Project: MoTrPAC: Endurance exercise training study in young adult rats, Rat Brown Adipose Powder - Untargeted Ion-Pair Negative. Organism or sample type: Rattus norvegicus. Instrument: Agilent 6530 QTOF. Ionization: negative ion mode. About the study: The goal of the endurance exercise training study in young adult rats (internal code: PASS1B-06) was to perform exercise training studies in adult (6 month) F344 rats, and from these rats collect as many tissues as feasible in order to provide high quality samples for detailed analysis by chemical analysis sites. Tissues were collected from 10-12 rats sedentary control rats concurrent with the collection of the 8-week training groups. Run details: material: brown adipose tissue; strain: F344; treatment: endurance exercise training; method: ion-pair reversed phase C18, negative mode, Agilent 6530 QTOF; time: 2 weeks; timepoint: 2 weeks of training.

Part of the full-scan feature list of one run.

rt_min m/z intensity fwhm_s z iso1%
5.69 202.929 2.5e3 11 - -
5.69 377.989 2.3e3 11 - -
5.70 417.949 1.2e4 6 1 18
5.70 363.974 8.6e3 10 - -
5.70 449.974 8.5e3 7 - -
5.70 399.939 6.9e3 7 - -
5.70 499.952 5.1e3 7 - -
5.70 445.978 4.6e3 10 - -
5.70 402.945 4.6e3 7 - -
5.70 384.973 4.6e3 6 - -
5.70 308.989 4.5e3 7 - -
5.70 175.024 4.3e3 6 - -
5.70 365.036 3.9e3 6 - -
5.70 424.926 3.4e3 8 - -
5.70 270.978 3.4e3 8 - -
5.70 444.993 3.2e3 6 - -
5.70 286.950 2.9e3 8 - -
5.70 324.094 2.8e3 6 - -
5.70 526.996 2.8e3 9 - -
5.70 352.981 2.6e3 10 - -
5.70 1165.352 2.5e3 7 1 49
5.70 580.972 2.4e3 4 - -
5.70 255.011 2.2e3 7 - -
5.72 99.009 1.0e4 7 - -
5.72 112.988 1.0e4 7 - -
5.72 595.939 9.1e3 6 - -
5.72 369.008 5.9e3 6 - -
5.72 57.035 4.8e3 5 - -
5.72 593.948 3.8e3 5 1 34
5.72 575.938 2.9e3 7 - -
5.72 433.963 2.5e3 4 - -
5.72 85.030 2.4e3 6 - -
5.72 466.976 2.3e3 6 - -
5.72 479.952 2.2e3 8 - -
5.74 496.025 1.1e4 7 1 24
5.74 380.030 9.3e3 7 - -
5.74 689.017 6.9e3 6 1 39
5.74 525.044 5.7e3 5 - -
5.74 593.030 5.4e3 7 1 29
5.74 145.014 5.2e3 6 - -
5.74 115.921 4.6e3 15 - -
5.74 366.016 4.1e3 6 1 27
5.74 111.009 3.1e3 8 - -
5.74 189.005 3.0e3 6 - -
5.74 516.007 2.8e3 5 - -
5.74 462.034 2.5e3 6 - -
5.74 345.962 2.5e3 10 - -
5.74 509.965 2.3e3 11 - -
5.74 523.033 2.3e3 4 - -
5.74 181.012 2.2e3 8 - -
5.75 589.105 7.0e3 6 - -
5.75 475.010 6.6e3 6 - -
5.75 302.066 6.5e3 7 - -
5.75 575.020 5.0e3 5 - -
5.75 481.951 4.7e3 6 - -
5.75 521.047 4.5e3 7 1 33
5.75 312.095 4.2e3 6 - -
5.75 669.015 3.5e3 7 - -
5.75 397.033 3.5e3 7 - -
5.75 591.103 3.2e3 5 - -
5.75 509.032 2.9e3 5 - -
5.75 413.003 2.9e3 10 - -
5.75 521.961 2.8e3 11 1 45
5.75 117.929 2.8e3 16 - -
5.75 481.031 2.7e3 6 - -
5.75 668.100 2.7e3 4 - -
5.75 107.037 2.4e3 5 - -
5.77 130.945 9.2e3 19 - -
5.77 141.017 8.0e3 10 - -
5.77 399.029 6.9e3 6 1 23
5.77 349.014 4.1e3 7 1 32
5.77 464.034 4.0e3 6 - -
5.77 434.991 3.8e3 7 - -
5.77 124.008 3.5e3 10 - -
5.77 304.065 3.0e3 5 - -
5.77 359.012 2.8e3 6 - -
5.77 597.033 2.3e3 6 - -
5.79 554.983 2.9e3 8 - -
5.79 471.105 2.6e3 7 - -
5.79 531.126 2.5e3 5 - -
5.79 557.991 2.3e3 9 - -
5.79 483.954 2.2e3 8 - -
5.80 498.982 2.4e3 6 - -
5.84 365.920 4.8e3 8 - -
5.84 251.975 3.9e3 8 - -
5.85 234.977 6.4e3 7 - -
5.85 102.977 6.3e3 9 - -
5.85 236.975 2.8e3 4 - -
5.85 310.073 2.6e3 5 - -
5.87 119.036 4.6e3 4 - -
5.87 103.921 2.7e3 19 - -
5.87 290.946 2.5e3 10 - -
5.89 321.965 2.9e3 6 - -
5.89 391.970 2.2e3 4 - -
5.90 344.971 1.1e4 3 - -
5.90 500.127 4.8e3 4 - -
5.90 455.083 3.8e3 3 - -
5.90 591.179 3.5e3 4 - -
5.92 491.095 1.2e4 4 - -
5.92 483.981 7.8e3 4 - -
5.92 554.150 7.1e3 4 - -
5.92 401.059 6.8e3 5 1 19
5.92 185.014 5.3e3 4 - -
5.92 437.072 5.1e3 4 - -
5.92 383.047 4.5e3 7 - -
5.92 57.036 4.2e3 8 - -
5.92 378.111 3.5e3 5 - -
5.92 419.070 3.4e3 5 - -
5.92 228.947 2.8e3 8 - -
5.94 343.021 1.2e4 4 - -
5.94 129.021 1.2e4 8 1 12
5.94 87.011 9.9e3 6 - -
5.94 316.036 7.5e3 5 - -
5.94 680.045 7.4e3 5 1 13
5.94 406.077 6.9e3 4 - -
5.94 462.980 5.8e3 4 - -
5.94 790.656 5.8e3 4 - -
5.94 759.725 4.9e3 5 - -
5.94 163.026 4.8e3 6 - -
5.94 560.958 4.7e3 4 - -
5.94 857.703 4.1e3 5 - -
5.94 396.002 3.8e3 4 - -
5.94 302.056 3.4e3 4 - -
5.94 307.009 3.2e3 4 - -
5.94 288.998 3.1e3 6 - -
5.94 637.771 2.6e3 3 - -
5.94 772.875 2.6e3 3 - -
5.94 692.678 2.4e3 4 - -
5.94 314.020 2.3e3 3 - -
5.95 888.630 9.5e3 4 - -
5.95 586.855 5.0e3 5 - -
5.95 737.744 4.4e3 4 - -
5.95 285.023 3.4e3 5 - -
5.95 101.026 3.1e3 7 - -
5.97 618.162 6.8e3 5 1 23
5.97 510.859 5.7e3 6 - -
5.97 544.797 4.3e3 6 - -
5.97 716.139 4.3e3 4 - -
5.97 590.096 3.0e3 4 - -
5.97 642.774 2.9e3 6 - -
5.99 446.821 6.9e3 7 - -
5.99 198.919 4.3e3 8 - -
5.99 934.074 3.0e3 3 - -
5.99 836.097 2.9e3 6 - -
5.99 974.649 2.7e3 5 - -
5.99 346.297 2.5e3 4 - -
5.99 448.817 2.3e3 7 - -
6.00 842.737 1.1e4 5 - -
6.00 728.795 7.6e3 4 - -
6.00 428.849 7.5e3 10 - -
6.00 762.733 7.3e3 4 - -
6.00 848.753 4.0e3 6 - -
6.00 322.826 4.0e3 4 - -
6.00 860.708 3.8e3 4 - -
6.00 980.666 3.5e3 5 - -
6.00 664.756 3.5e3 5 - -
6.00 611.145 3.2e3 19 1 34
6.00 826.771 3.2e3 4 - -
6.00 319.827 3.1e3 6 - -
6.00 330.873 2.9e3 10 - -
6.00 316.829 2.9e3 4 - -
6.00 858.702 2.8e3 7 - -
6.00 800.004 2.7e3 9 1 23
6.00 1017.966 2.7e3 6 - -
6.00 420.804 2.6e3 4 - -
6.00 764.730 2.3e3 5 - -
6.00 884.687 2.2e3 5 - -
6.02 388.066 6.3e3 5 1 26
6.02 290.088 3.5e3 5 - -
6.02 426.022 2.5e3 10 - -
6.04 646.784 7.7e3 8 - -
6.04 434.865 7.0e3 8 - -
6.04 864.719 5.6e3 7 - -
6.04 548.809 3.9e3 9 - -
6.04 962.695 3.9e3 6 - -
6.04 882.690 3.2e3 7 - -
6.05 456.011 1.0e4 14 1 31
6.05 132.900 8.2e3 16 - -
6.05 750.777 6.6e3 6 - -
6.05 137.892 6.5e3 15 - -
6.05 652.800 4.7e3 9 - -
6.05 766.743 3.7e3 7 - -
6.05 336.888 3.1e3 14 - -
6.07 155.866 2.6e3 14 - -
6.07 554.824 2.5e3 9 - -
6.07 956.974 2.4e3 21 - -
6.09 399.949 1.1e4 12 1 33
6.09 99.926 4.7e3 16 - -
6.09 402.947 2.8e3 13 - -
6.14 72.944 7.2e3 15 - -
6.14 401.946 6.4e3 12 - -
6.14 270.797 2.3e3 11 - -
6.15 153.869 4.1e3 14 - -
6.15 438.941 2.6e3 8 1 43
6.17 436.943 3.9e3 10 - -
6.20 955.972 1.0e4 19 - -
6.20 70.947 9.4e3 16 - -
6.22 476.958 5.8e3 4 - -
6.22 736.988 4.3e3 7 - -
6.22 758.969 4.2e3 4 - -
6.24 1181.051 5.0e3 9 - -
6.24 660.992 4.9e3 8 - -
6.24 957.969 4.6e3 20 - -
6.24 1018.997 3.5e3 4 1 36
6.24 752.953 2.7e3 8 - -
6.24 598.993 2.7e3 7 - -
6.24 640.015 2.6e3 8 - -
6.24 1034.963 2.4e3 8 - -
6.27 592.976 4.9e3 6 - -
6.29 78.960 1.2e4 6 - -
6.29 199.002 7.7e3 6 - -
6.29 1175.035 7.4e3 7 1 27
6.29 525.073 6.3e3 5 - -
6.29 316.982 5.6e3 7 - -
6.29 1095.031 4.8e3 5 1 24
6.29 1191.107 4.3e3 6 1 55
6.29 1197.016 4.1e3 8 1 32
6.29 1180.118 4.0e3 6 - -
6.29 672.949 3.3e3 5 - -
6.29 610.949 2.8e3 5 - -
6.29 451.050 2.7e3 5 - -
6.29 1180.621 2.6e3 5 - -
6.29 1012.983 2.6e3 7 - -
6.29 970.248 2.6e3 6 1 34
6.29 903.962 2.6e3 4 1 62
6.29 710.218 2.5e3 5 - -
6.29 217.004 2.4e3 6 - -
6.29 646.932 2.3e3 6 - -
6.29 1191.613 2.2e3 6 2 108
6.30 823.046 1.2e4 6 1 24
6.30 915.005 9.8e3 7 1 14
6.30 921.023 8.2e3 8 1 21
6.30 899.040 8.1e3 8 1 23
6.30 557.002 6.5e3 6 1 16
6.30 341.026 5.7e3 5 - -
6.30 378.981 5.6e3 10 1 17
6.30 654.978 5.0e3 8 - -
6.30 1099.041 4.4e3 7 1 33
6.30 936.989 4.0e3 9 1 23
6.30 281.006 3.6e3 7 - -
6.30 835.001 3.5e3 5 - -
6.30 160.963 3.1e3 4 - -
6.30 138.980 2.7e3 6 - -
6.30 1117.009 2.6e3 5 - -
6.30 59.015 2.6e3 5 - -
6.30 932.973 2.5e3 6 - -
6.30 412.033 2.5e3 8 - -
6.30 1105.057 2.3e3 7 - -
6.30 220.984 2.2e3 4 - -
6.32 839.013 2.6e3 6 1 42
6.32 152.002 2.3e3 6 - -
6.40 647.031 3.8e3 11 1 25
6.42 1010.027 7.3e3 9 1 26
6.44 307.035 1.1e4 11 - -
6.44 128.035 3.9e3 7 - -
6.44 653.047 2.9e3 7 - -
6.45 419.049 6.2e3 6 1 17
6.45 325.008 3.0e3 6 - -
6.45 406.318 2.6e3 11 - -
6.45 839.013 2.5e3 6 - -
6.45 1105.060 2.4e3 6 1 35
6.47 201.038 8.4e3 9 - -
6.47 477.033 5.9e3 11 1 16
6.47 389.038 4.4e3 6 - -
6.47 266.959 3.9e3 16 - -
6.47 387.005 3.6e3 7 - -
6.47 346.990 3.4e3 9 - -
6.47 313.052 3.0e3 8 - -
6.47 589.047 2.8e3 7 - -
6.47 499.019 2.2e3 9 - -
6.49 483.049 8.0e3 6 1 21
6.49 234.976 7.8e3 18 - -
6.49 277.024 5.3e3 9 - -
6.49 359.026 4.3e3 7 - -
6.49 426.994 3.5e3 6 - -
6.50 247.014 6.7e3 8 - -
6.50 171.027 4.8e3 7 - -
6.50 236.970 3.7e3 18 - -
6.50 428.994 3.7e3 11 - -
6.50 160.963 3.7e3 13 - -
6.50 314.981 3.4e3 7 - -
6.50 111.020 2.3e3 5 - -
6.50 368.972 2.3e3 9 - -
6.50 320.996 2.2e3 8 - -
6.52 329.017 5.4e3 8 - -
6.52 204.965 4.7e3 10 - -
6.52 306.952 4.4e3 6 - -
6.52 411.020 3.6e3 7 - -
6.52 287.052 3.0e3 5 - -
6.52 318.976 3.0e3 13 - -
6.52 441.031 2.4e3 6 - -
6.52 336.963 2.4e3 8 - -
6.54 299.006 7.0e3 14 - -
6.54 229.012 5.3e3 7 - -
6.54 141.017 5.3e3 14 - -
6.54 381.010 5.1e3 11 - -
6.54 388.956 4.1e3 10 - -
6.54 398.981 4.0e3 12 - -
6.54 346.296 3.8e3 15 - -
6.54 328.939 3.0e3 7 - -
6.54 286.969 2.8e3 11 - -
6.54 453.029 2.7e3 8 - -
6.54 416.979 2.3e3 6 - -
6.54 100.934 2.2e3 13 - -
6.55 276.941 5.4e3 11 - -
6.55 511.022 4.0e3 8 - -
6.55 236.948 3.9e3 12 - -
6.55 387.012 3.5e3 8 - -
6.55 374.991 3.1e3 17 - -
6.55 392.964 2.8e3 7 - -
6.55 311.014 2.2e3 9 - -
6.57 393.019 3.6e3 7 - -
6.57 230.965 2.8e3 9 - -
6.57 272.976 2.4e3 13 - -
6.57 302.988 2.4e3 9 - -
6.59 438.994 6.6e3 12 - -
6.59 571.044 6.3e3 7 - -
6.59 363.009 4.9e3 13 - -
6.59 490.994 3.6e3 13 - -
6.59 194.938 3.5e3 8 - -
6.59 669.017 3.5e3 5 - -
6.59 404.975 3.3e3 13 - -
6.59 250.994 3.2e3 7 - -
6.59 506.962 3.0e3 8 - -
6.59 853.054 2.9e3 7 - -
6.59 469.005 2.9e3 12 - -
6.59 484.979 2.9e3 15 - -
6.59 242.966 2.7e3 12 - -
6.59 282.958 2.7e3 12 - -
6.59 394.957 2.7e3 10 - -
6.59 374.961 2.6e3 12 - -
6.59 475.023 2.5e3 8 - -
6.59 675.030 2.4e3 7 - -
6.59 384.995 2.2e3 10 - -
6.59 771.054 2.2e3 9 - -
6.60 563.017 1.2e4 7 1 13
6.60 547.053 1.1e4 8 - -
6.60 557.003 9.8e3 7 - -
6.60 807.082 8.3e3 6 1 20
6.60 200.954 6.8e3 8 - -
6.60 190.973 6.2e3 8 - -
6.60 579.073 5.0e3 7 - -
6.60 654.977 4.7e3 9 - -
6.60 578.983 4.4e3 9 - -
6.60 831.073 4.3e3 7 1 27
6.60 1099.042 3.9e3 6 - -
6.60 574.973 3.9e3 6 - -
6.60 445.012 3.8e3 10 - -
6.60 138.980 3.7e3 6 - -
6.60 364.968 3.6e3 6 - -
6.60 524.069 3.4e3 5 - -
6.60 1181.043 3.2e3 7 - -
6.60 436.944 3.2e3 12 - -
6.60 400.966 3.0e3 8 - -
6.60 676.959 2.9e3 8 - -
6.60 1113.083 2.8e3 5 - -
6.60 596.958 2.8e3 8 - -
6.60 314.942 2.7e3 6 - -
6.60 460.979 2.5e3 13 - -
6.60 584.999 2.4e3 6 - -
6.60 954.962 2.4e3 9 - -
6.60 168.991 2.2e3 9 - -
6.60 542.978 2.2e3 9 - -
6.62 265.043 1.1e4 8 - -
6.62 921.021 1.1e4 8 1 27
6.62 943.004 8.1e3 8 1 30
6.62 1105.057 6.8e3 6 1 28
6.62 817.031 6.3e3 6 - -
6.62 936.990 5.2e3 7 - -
6.62 779.080 5.2e3 10 - -
6.62 839.015 5.0e3 7 - -
6.62 829.064 4.7e3 7 - -
6.62 1067.110 4.5e3 7 - -
6.62 476.956 4.4e3 12 - -
6.62 645.024 4.4e3 8 - -
6.62 1089.093 4.1e3 6 - -
6.62 1077.057 3.1e3 5 - -
6.62 927.040 3.1e3 6 - -
6.62 262.994 3.1e3 8 - -
6.62 640.957 2.9e3 7 - -
6.62 899.032 2.6e3 8 - -
6.62 412.952 2.5e3 11 - -
6.62 1197.016 2.4e3 6 - -
6.63 543.096 7.8e3 6 - -
6.63 59.014 6.6e3 16 - -
6.63 758.968 4.3e3 9 - -
6.63 845.029 3.9e3 6 - -
6.63 915.003 3.6e3 7 - -
6.63 1040.981 3.4e3 8 - -
6.63 774.934 3.2e3 11 - -
6.63 958.975 3.0e3 9 - -
6.63 196.895 2.6e3 14 - -
6.63 667.006 2.4e3 6 - -
6.63 426.023 2.2e3 23 - -
6.63 451.048 2.2e3 7 - -
6.65 660.992 1.0e4 9 1 18
6.65 443.073 6.5e3 6 - -
6.65 531.069 5.8e3 5 - -
6.65 501.061 5.6e3 6 - -
6.65 283.068 4.9e3 5 - -
